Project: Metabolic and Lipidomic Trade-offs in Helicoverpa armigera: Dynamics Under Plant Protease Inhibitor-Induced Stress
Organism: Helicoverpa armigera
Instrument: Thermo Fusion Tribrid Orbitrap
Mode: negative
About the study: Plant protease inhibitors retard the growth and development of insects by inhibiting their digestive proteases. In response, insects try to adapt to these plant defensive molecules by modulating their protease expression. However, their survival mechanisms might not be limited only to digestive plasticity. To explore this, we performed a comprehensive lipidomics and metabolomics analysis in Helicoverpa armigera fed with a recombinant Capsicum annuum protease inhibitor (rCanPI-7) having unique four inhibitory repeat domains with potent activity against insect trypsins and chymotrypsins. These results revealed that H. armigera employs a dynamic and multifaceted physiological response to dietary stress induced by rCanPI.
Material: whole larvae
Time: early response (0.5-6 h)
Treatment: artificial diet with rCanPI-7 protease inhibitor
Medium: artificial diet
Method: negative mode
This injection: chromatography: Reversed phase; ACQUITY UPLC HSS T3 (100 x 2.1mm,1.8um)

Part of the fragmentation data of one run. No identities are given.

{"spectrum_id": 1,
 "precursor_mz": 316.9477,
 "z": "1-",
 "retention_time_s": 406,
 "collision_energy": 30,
 "moz": [112.9854],
 "abundance": [100]}

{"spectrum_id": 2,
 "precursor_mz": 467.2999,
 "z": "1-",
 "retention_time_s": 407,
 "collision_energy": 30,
 "moz": [467.3060,98.9558,96.9601,98.9639,199.9917,219.7894,203.2507],
 "abundance": [100,9,7,2,1,1,1]}

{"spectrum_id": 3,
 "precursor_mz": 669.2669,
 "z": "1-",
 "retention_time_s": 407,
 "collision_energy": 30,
 "moz": [465.3045,126.9048,148.8316,533.2905],
 "abundance": [100,10,9,6]}

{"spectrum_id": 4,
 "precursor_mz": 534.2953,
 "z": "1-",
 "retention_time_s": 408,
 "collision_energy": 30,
 "moz": [466.3075,465.3027],
 "abundance": [100,5]}

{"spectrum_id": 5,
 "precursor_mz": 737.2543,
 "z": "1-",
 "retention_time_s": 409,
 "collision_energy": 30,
 "moz": [465.3044,533.2922],
 "abundance": [100,13]}

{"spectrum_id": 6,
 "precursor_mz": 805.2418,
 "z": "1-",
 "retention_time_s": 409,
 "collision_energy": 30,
 "moz": [465.3043,533.2900,148.8349,148.8267,148.8194,148.8425,148.8498,148.8120,148.8576,112.9855],
 "abundance": [100,38,38,19,18,16,14,12,10,8]}

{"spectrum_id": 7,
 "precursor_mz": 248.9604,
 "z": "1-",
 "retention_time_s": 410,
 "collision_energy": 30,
 "moz": [112.9855,173.4870],
 "abundance": [100,12]}

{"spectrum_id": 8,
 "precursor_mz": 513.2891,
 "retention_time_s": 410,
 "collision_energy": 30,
 "moz": [513.2891,297.2798,104.9539,240.9286,112.9854,79.9571,102.9566,286.3004,272.9317,441.2856],
 "abundance": [100,54,19,5,4,4,3,3,3,2]}

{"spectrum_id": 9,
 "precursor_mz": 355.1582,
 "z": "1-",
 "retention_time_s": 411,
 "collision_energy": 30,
 "moz": [116.9284,355.1582,311.1684,100.9335,84.9385,99.9256,293.1578],
 "abundance": [100,54,26,24,24,11,11]}

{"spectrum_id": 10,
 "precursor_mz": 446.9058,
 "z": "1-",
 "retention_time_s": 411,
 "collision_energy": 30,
 "moz": [174.9560,242.9438,146.9608],
 "abundance": [100,7,5]}

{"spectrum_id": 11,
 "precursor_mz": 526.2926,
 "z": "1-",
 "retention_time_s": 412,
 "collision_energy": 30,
 "moz": [526.2925,310.2834,309.2802,466.3079,409.0752,292.8166,160.0527,375.7037,93.9319,91.0083],
 "abundance": [100,39,18,5,3,3,3,3,3,3]}

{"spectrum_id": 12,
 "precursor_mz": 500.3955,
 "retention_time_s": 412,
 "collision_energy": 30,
 "moz": [284.2676,283.2640,311.2957,79.9570,420.3192,80.9649],
 "abundance": [100,48,32,6,5,4]}

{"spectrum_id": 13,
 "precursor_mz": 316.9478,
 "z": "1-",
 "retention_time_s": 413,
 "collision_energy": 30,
 "moz": [112.9854],
 "abundance": [100]}

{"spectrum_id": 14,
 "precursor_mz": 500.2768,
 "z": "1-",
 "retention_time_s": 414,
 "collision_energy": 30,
 "moz": [500.2769,284.2678,283.2644,311.2951,79.9571,420.3207,80.9650],
 "abundance": [100,45,22,8,4,2,2]}

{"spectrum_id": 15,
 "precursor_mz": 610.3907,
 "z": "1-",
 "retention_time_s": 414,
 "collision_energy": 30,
 "moz": [355.1582,116.9282,311.1687],
 "abundance": [100,13,8]}

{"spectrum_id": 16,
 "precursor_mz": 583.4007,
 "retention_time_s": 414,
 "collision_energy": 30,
 "moz": [583.4006,286.0847,174.9558,242.9437,419.3546,496.0125,325.2070,283.1742,563.4773,567.2023],
 "abundance": [100,40,35,20,5,2,2,2,2,2]}

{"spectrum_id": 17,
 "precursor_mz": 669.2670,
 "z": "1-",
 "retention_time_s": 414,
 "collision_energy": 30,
 "moz": [465.3047,533.2918],
 "abundance": [100,6]}

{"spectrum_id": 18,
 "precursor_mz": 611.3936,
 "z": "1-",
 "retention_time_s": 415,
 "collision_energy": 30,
 "moz": [356.1605,355.1582,116.9281,312.1713,117.9278,311.1676,420.8356,481.6859,105.0609],
 "abundance": [100,57,16,6,6,5,5,4,4]}

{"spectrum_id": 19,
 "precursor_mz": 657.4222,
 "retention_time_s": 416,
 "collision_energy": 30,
 "moz": [112.9854,248.9606,180.9728,281.2485,118.0239,495.4626,420.4616,238.2001,497.1217,418.4011],
 "abundance": [100,61,37,13,9,9,8,8,8,8]}

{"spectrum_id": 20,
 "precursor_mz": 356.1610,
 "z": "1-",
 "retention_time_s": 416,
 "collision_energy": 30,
 "moz": [116.9284,356.1602,117.9285,99.9256,312.1701,100.9334,84.9383,101.9334,85.9385,294.1597],
 "abundance": [100,99,62,43,37,32,24,20,16,15]}

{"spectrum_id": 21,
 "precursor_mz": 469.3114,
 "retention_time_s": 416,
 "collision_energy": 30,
 "moz": [112.9855,148.8366,148.8282,148.8443,148.8206,180.9733,148.8125,148.8518,267.1208,447.0267],
 "abundance": [100,31,30,21,19,16,13,12,9,7]}

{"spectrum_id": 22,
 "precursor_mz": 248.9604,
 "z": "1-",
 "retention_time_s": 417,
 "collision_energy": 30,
 "moz": [112.9855],
 "abundance": [100]}

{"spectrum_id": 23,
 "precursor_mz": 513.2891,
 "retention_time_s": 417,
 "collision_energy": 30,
 "moz": [513.2891,297.2798,104.9538,240.9289,112.9856,79.9572,406.9021,306.9171,102.9565,91.0684],
 "abundance": [100,56,23,7,5,4,3,3,3,3]}

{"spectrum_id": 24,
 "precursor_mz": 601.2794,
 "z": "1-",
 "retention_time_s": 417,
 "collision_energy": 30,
 "moz": [465.3044,533.2918,192.9281],
 "abundance": [100,4,4]}

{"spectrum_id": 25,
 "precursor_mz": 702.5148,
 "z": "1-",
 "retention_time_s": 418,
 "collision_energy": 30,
 "moz": [702.5142,148.8326,127.0514,148.8207,280.2372,148.8389,145.0619,148.8266,148.8502,148.8445],
 "abundance": [100,56,37,20,19,18,17,17,17,17]}

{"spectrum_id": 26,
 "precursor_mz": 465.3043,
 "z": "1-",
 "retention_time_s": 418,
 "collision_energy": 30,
 "moz": [465.3044,96.9600],
 "abundance": [100,16]}

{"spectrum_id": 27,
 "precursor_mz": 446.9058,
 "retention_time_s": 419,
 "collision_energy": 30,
 "moz": [174.9560,242.9433,146.9610],
 "abundance": [100,7,4]}

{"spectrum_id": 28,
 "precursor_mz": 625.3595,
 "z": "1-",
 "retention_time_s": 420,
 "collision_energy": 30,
 "moz": [151.0401,409.0103,420.8289,161.2053,479.7005,456.3342,165.8088,286.9588,78.1119,85.9295],
 "abundance": [100,68,67,57,56,56,53,53,51,50]}

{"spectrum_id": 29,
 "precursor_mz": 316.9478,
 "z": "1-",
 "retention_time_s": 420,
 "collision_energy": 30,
 "moz": [112.9854],
 "abundance": [100]}

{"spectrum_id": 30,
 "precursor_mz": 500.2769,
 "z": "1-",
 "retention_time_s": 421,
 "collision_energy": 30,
 "moz": [500.2770,284.2677,283.2646,311.2959,79.9571,437.3896,220.1851,93.9007,188.9755,95.0472],
 "abundance": [100,49,22,6,3,3,3,2,2,2]}

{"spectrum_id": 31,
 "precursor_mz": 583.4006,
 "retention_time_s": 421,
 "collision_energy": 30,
 "moz": [583.4004,174.9559,286.0847,242.9431,408.2491,216.8861,557.4708,292.0399,243.0741,122.8311],
 "abundance": [100,82,46,39,6,6,5,5,5,5]}

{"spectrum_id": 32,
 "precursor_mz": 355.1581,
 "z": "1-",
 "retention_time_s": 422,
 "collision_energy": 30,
 "moz": [116.9283,355.1582,311.1686,100.9335,84.9385,99.9257,293.1580],
 "abundance": [100,55,25,22,20,14,9]}

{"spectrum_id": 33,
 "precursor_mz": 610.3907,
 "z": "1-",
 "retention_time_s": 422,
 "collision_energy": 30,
 "moz": [355.1581,116.9282,311.1687,100.9331],
 "abundance": [100,16,12,4]}

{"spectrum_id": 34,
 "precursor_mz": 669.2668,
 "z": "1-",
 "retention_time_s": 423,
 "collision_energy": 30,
 "moz": [465.3044,533.2925,126.9049,608.0087],
 "abundance": [100,6,4,4]}

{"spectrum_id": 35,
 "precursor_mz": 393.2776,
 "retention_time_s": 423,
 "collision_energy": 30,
 "moz": [173.4893,219.3400,82.0389,151.6160,186.4045,176.9241],
 "abundance": [100,25,23,22,22,19]}

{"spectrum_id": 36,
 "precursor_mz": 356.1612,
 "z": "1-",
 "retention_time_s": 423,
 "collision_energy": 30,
 "moz": [116.9284,356.1612,99.9253,117.9282,312.1703,100.9335,84.9382,294.1608,85.9383,348.2681],
 "abundance": [100,62,54,47,38,30,28,21,16,15]}

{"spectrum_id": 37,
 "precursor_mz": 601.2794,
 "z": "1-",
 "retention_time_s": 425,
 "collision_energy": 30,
 "moz": [465.3042,533.2923,465.2664],
 "abundance": [100,6,4]}

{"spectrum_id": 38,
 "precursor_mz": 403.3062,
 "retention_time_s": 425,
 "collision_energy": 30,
 "moz": [112.9855,179.0499,108.1271],
 "abundance": [100,83,80]}

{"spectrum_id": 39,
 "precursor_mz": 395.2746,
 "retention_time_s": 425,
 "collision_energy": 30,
 "moz": [148.8316,146.9384,190.9285,130.0871,174.9559,148.8439,367.3919,148.8611,138.0522,366.6601],
 "abundance": [100,89,52,48,37,36,21,20,19,18]}

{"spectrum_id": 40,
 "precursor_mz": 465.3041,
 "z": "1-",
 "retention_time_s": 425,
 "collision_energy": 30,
 "moz": [465.3043,96.9599],
 "abundance": [100,16]}

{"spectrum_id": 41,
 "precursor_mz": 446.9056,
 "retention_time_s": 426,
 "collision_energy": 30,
 "moz": [174.9560,242.9437,146.9608],
 "abundance": [100,8,4]}

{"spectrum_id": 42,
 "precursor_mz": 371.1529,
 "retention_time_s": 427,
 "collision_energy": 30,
 "moz": [339.1639,173.4839,173.4931,109.5373,97.7742,210.4346,168.3368,130.3866,218.4759,78.0476],
 "abundance": [100,71,34,20,19,17,16,16,16,14]}

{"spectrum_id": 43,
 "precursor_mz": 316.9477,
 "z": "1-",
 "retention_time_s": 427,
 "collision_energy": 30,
 "moz": [112.9854],
 "abundance": [100]}

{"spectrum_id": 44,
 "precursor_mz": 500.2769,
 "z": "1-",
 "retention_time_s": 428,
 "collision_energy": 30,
 "moz": [500.2767,284.2676,283.2645,311.2942,420.3178,285.1339,79.9569,385.9740,119.9782,100.9019],
 "abundance": [100,37,19,5,4,4,3,3,3,2]}

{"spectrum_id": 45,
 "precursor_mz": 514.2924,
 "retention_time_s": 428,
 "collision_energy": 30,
 "moz": [514.2925,298.2836,297.2797,409.2730,433.1482,441.3962,179.0742,400.0843,314.1926,116.0402],
 "abundance": [100,36,23,4,3,3,3,3,3,3]}

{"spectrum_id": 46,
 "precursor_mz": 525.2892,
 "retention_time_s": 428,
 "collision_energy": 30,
 "moz": [525.2892,309.2801,419.3547,465.3030,125.0969,117.0166,124.0633,134.1665],
 "abundance": [100,66,7,7,6,4,4,4]}

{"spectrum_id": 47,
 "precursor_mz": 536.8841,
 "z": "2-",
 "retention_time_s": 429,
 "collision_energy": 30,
 "moz": [112.9854,248.9602,180.9731,148.8363,148.8288,173.4862,148.8420,148.8479,148.8232,148.8540],
 "abundance": [100,65,46,38,33,31,27,18,18,14]}

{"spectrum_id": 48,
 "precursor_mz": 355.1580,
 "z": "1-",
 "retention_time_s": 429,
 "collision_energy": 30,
 "moz": [116.9283,355.1577,100.9332,84.9383,311.1675,129.9125,190.0990],
 "abundance": [100,49,32,24,23,8,8]}

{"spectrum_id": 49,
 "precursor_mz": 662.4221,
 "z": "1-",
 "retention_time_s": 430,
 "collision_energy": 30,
 "moz": [381.1738,116.9284,337.1844,381.1457],
 "abundance": [100,13,7,5]}

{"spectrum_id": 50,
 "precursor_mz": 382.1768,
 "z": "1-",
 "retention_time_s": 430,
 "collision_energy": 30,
 "moz": [116.9284,382.1761,117.9285,99.9256,338.1860,100.9332,84.9386,101.9336,85.9386,320.1756],
 "abundance": [100,97,52,45,39,23,15,13,12,11]}

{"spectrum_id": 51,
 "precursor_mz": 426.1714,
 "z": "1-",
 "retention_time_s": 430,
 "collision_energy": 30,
 "moz": [100.9335,381.1737,99.9257,116.9286,337.1832,144.9232,379.6950,279.0136,123.0001,121.0229],
 "abundance": [100,63,60,40,16,14,7,7,7,6]}

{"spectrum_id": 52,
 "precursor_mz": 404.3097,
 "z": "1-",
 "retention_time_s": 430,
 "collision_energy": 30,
 "moz": [148.8308,148.8388,148.8456,148.8238,148.8167,148.8095,148.8526,258.0909,255.0357,300.0858],
 "abundance": [100,57,48,45,40,40,40,21,20,19]}

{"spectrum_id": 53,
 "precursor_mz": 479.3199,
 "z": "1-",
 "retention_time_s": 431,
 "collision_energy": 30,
 "moz": [479.3200,96.9599],
 "abundance": [100,13]}

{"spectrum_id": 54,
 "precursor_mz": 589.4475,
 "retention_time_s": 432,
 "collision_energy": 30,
 "moz": [112.9855,248.9603,589.4476,180.9729,295.2281,311.2229,293.2118,571.4373,277.2171,171.1019],
 "abundance": [100,35,31,28,19,15,10,7,7,5]}

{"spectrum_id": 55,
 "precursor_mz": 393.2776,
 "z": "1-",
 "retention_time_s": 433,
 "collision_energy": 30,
 "moz": [233.0755,271.2297,351.1347,96.0539],
 "abundance": [100,99,98,81]}

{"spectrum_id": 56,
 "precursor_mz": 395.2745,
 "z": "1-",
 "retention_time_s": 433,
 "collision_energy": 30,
 "moz": [146.9383,102.9485,130.0872,174.9557,261.0847,84.0394,279.7043,240.7305,141.0748],
 "abundance": [100,82,77,71,51,51,50,47,43]}

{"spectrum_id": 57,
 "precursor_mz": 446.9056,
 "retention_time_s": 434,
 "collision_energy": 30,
 "moz": [174.9559,242.9439,146.9610],
 "abundance": [100,9,5]}

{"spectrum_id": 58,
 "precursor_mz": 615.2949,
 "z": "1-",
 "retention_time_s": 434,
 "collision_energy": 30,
 "moz": [479.3199],
 "abundance": [100]}

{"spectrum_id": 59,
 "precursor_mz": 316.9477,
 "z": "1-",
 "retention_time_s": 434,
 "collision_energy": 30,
 "moz": [112.9854],
 "abundance": [100]}

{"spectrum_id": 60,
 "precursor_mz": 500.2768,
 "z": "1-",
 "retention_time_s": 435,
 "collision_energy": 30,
 "moz": [500.2769,284.2679,283.2644,79.9568,268.1366,136.0590,425.3789,126.8503,407.9076],
 "abundance": [100,40,19,8,6,5,5,5,5]}

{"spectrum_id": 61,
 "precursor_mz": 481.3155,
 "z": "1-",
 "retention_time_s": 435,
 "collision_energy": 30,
 "moz": [481.3221,98.9557,96.9601,409.3105,94.9806,123.0212,344.8257,78.9452,460.5596,438.9708],
 "abundance": [100,9,9,8,3,2,1,1,1,1]}

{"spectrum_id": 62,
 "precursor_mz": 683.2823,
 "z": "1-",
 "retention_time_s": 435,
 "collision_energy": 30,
 "moz": [479.3199,547.3071],
 "abundance": [100,8]}

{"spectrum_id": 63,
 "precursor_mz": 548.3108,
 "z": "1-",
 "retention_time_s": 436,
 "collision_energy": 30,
 "moz": [480.3232,479.3192],
 "abundance": [100,6]}

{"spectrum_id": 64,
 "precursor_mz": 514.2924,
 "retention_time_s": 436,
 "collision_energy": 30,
 "moz": [514.2923,298.2827,148.8289,148.8364,148.8418,148.8233,297.2800,148.8179,148.8475,148.8532],
 "abundance": [100,33,21,21,17,13,12,11,11,10]}

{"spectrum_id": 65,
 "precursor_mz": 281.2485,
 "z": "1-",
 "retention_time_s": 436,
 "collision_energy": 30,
 "moz": [281.2486,173.4904],
 "abundance": [100,4]}

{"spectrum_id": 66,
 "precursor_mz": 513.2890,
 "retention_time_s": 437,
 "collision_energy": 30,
 "moz": [513.2889,297.2798,104.9534,112.9852,156.8946,79.9569,478.8083,240.9282,138.0005,472.5195],
 "abundance": [100,60,10,5,4,4,3,3,3,3]}

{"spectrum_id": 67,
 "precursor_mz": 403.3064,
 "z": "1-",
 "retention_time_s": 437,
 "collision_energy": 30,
 "moz": [112.9851,154.9327,403.3007,289.2592,127.0601,287.0689,334.2874,341.1362],
 "abundance": [100,88,76,72,62,61,61,60]}

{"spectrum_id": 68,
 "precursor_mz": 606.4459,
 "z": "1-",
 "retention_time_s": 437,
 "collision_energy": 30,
 "moz": [293.2115,294.2155,312.2254,171.1020,211.1343,166.8767,480.3229,172.0092,438.6617,441.2050],
 "abundance": [100,74,38,33,33,25,25,24,24,24]}

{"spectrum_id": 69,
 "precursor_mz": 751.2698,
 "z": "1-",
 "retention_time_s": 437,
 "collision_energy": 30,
 "moz": [479.3201,547.3069,411.2056],
 "abundance": [100,20,7]}

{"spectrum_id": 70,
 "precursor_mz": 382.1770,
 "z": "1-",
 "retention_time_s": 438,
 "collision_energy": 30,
 "moz": [148.8303,382.1758,116.9285,117.9283,338.1860,148.8380,148.8239,148.8443,148.8511,148.8172],
 "abundance": [100,100,94,69,51,46,46,45,37,36]}

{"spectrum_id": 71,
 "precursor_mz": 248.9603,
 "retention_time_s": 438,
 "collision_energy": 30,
 "moz": [112.9855],
 "abundance": [100]}

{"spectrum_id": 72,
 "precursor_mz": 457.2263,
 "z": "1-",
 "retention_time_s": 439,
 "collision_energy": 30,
 "moz": [100.9335,172.9545,425.1397,99.9256],
 "abundance": [100,6,6,6]}

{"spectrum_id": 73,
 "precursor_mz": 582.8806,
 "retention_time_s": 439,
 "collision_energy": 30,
 "moz": [174.9559,242.9434,319.0363,377.3438,113.0034,217.0581,321.1332,351.3139],
 "abundance": [100,55,8,8,7,7,7,7]}

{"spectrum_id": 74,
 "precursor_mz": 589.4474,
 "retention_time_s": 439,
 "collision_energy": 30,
 "moz": [112.9855,248.9606,180.9731,589.4458,295.2278,311.2228,277.2173,279.2328,327.9285],
 "abundance": [100,31,30,19,14,11,6,4,4]}

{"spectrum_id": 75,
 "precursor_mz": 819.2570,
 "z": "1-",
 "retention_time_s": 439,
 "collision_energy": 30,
 "moz": [479.3196,547.3071,354.4145,115.1323,358.2498,426.8081,426.6760,99.9034],
 "abundance": [100,20,7,7,7,7,6,6]}

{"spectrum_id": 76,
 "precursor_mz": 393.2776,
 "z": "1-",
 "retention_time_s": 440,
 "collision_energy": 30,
 "moz": [173.4853,240.6915,347.9513,103.2997,321.1446,105.4992,98.3799,104.9534,80.4333,102.5582],
 "abundance": [100,39,36,36,36,35,35,34,33,33]}

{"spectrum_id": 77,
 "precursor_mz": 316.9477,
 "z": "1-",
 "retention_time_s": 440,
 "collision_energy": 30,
 "moz": [112.9854],
 "abundance": [100]}

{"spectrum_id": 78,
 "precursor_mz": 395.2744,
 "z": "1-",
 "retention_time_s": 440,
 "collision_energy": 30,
 "moz": [146.9381,174.9555,102.9488,190.9283,327.0327,195.8576,190.7849,158.8283],
 "abundance": [100,39,32,31,25,22,21,20]}

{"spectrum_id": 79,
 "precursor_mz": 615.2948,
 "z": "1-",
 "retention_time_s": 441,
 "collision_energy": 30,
 "moz": [479.3199],
 "abundance": [100]}

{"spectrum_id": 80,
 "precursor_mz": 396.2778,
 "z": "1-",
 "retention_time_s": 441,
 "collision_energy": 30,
 "moz": [173.4866,168.6241,364.6194,115.8176,279.6772,94.1169,77.8193,84.2188,301.7581,76.5145],
 "abundance": [100,21,20,20,18,18,18,18,18,17]}

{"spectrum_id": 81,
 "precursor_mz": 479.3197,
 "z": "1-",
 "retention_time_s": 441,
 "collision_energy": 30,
 "moz": [479.3199,96.9599],
 "abundance": [100,13]}

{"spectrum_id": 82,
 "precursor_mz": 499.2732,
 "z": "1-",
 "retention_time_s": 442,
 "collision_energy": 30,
 "moz": [499.2735,283.2641,158.9783,355.8192,103.8722],
 "abundance": [100,68,18,4,3]}

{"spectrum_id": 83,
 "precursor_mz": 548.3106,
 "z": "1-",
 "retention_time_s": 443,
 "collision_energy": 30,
 "moz": [480.3235,406.0629,96.9597],
 "abundance": [100,4,4]}

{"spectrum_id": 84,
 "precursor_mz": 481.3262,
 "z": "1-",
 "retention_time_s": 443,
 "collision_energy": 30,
 "moz": [481.3214,148.8322,409.3102,98.9554,96.9597,148.8457,148.8255,148.8193,123.0212,94.9803],
 "abundance": [100,14,11,8,6,6,5,5,5,4]}

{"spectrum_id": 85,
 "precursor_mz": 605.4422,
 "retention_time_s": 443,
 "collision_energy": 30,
 "moz": [293.2121,171.1023,295.2276,291.1962,479.3206,112.9852,311.2229,209.1181,277.2176,537.2788],
 "abundance": [100,21,20,19,18,16,15,15,13,12]}

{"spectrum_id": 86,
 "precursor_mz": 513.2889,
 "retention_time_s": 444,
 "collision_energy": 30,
 "moz": [513.2888,297.2795,104.9537,112.9851,240.9281,229.1541,228.2117,230.9651,79.9569,270.2894],
 "abundance": [100,60,52,16,14,9,9,9,9,8]}

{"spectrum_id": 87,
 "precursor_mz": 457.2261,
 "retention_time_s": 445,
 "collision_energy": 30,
 "moz": [100.9335,99.9255,154.9438],
 "abundance": [100,5,4]}

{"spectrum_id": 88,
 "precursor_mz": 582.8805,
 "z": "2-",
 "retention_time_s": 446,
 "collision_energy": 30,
 "moz": [242.9435,174.9560,173.4912,310.9313,209.5893,201.5869,103.1488,246.5491,1022.8830,785.8723],
 "abundance": [100,67,27,23,6,6,5,5,5,5]}

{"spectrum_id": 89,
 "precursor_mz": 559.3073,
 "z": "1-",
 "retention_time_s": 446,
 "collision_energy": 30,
 "moz": [491.3199,96.9597],
 "abundance": [100,5]}

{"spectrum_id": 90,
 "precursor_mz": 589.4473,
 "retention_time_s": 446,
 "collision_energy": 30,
 "moz": [112.9854,248.9605,180.9729,311.2229,589.4482,295.2279,293.2118,277.2170,279.2327,291.1957],
 "abundance": [100,34,32,16,9,8,6,6,5,5]}

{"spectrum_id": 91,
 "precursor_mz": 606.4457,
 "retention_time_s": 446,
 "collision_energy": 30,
 "moz": [148.8327,293.2130,294.2156,148.8444,480.3266,295.2282,129.9756,79.9560,233.9257,445.1867],
 "abundance": [100,42,41,38,32,26,22,20,19,19]}

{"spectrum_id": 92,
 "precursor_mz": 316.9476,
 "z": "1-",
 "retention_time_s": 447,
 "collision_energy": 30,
 "moz": [112.9854],
 "abundance": [100]}

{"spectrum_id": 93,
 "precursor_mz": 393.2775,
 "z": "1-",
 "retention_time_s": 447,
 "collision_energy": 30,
 "moz": [220.8107,224.2763,325.1831,107.8807,84.0673],
 "abundance": [100,90,87,74,71]}

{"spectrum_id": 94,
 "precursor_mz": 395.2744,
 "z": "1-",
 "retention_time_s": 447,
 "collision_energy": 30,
 "moz": [146.9382,174.9557,190.9279,120.8351,147.9433],
 "abundance": [100,50,42,20,19]}

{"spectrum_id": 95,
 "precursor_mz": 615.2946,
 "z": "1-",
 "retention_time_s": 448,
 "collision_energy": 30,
 "moz": [479.3199,547.3073],
 "abundance": [100,6]}

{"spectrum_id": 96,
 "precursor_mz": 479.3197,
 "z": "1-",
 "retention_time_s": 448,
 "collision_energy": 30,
 "moz": [479.3199,96.9599],
 "abundance": [100,13]}

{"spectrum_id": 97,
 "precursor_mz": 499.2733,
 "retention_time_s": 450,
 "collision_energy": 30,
 "moz": [499.2735,283.2644,158.9780,253.1296],
 "abundance": [100,62,21,6]}

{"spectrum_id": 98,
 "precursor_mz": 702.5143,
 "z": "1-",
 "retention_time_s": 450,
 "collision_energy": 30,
 "moz": [702.5144,127.0512,279.2330,145.0619,280.2370,422.2747,203.2031,245.3024,131.1566,415.3000],
 "abundance": [100,40,35,25,18,9,7,7,6,6]}

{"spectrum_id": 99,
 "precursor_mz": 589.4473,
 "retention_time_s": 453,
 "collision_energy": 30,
 "moz": [112.9855,180.9730,248.9603,311.2229,589.4483,279.2331,277.2173,295.2281,293.2119,171.1020],
 "abundance": [100,28,27,16,14,7,6,6,5,5]}

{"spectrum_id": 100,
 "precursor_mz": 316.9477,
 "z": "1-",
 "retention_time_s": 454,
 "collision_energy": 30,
 "moz": [112.9854],
 "abundance": [100]}
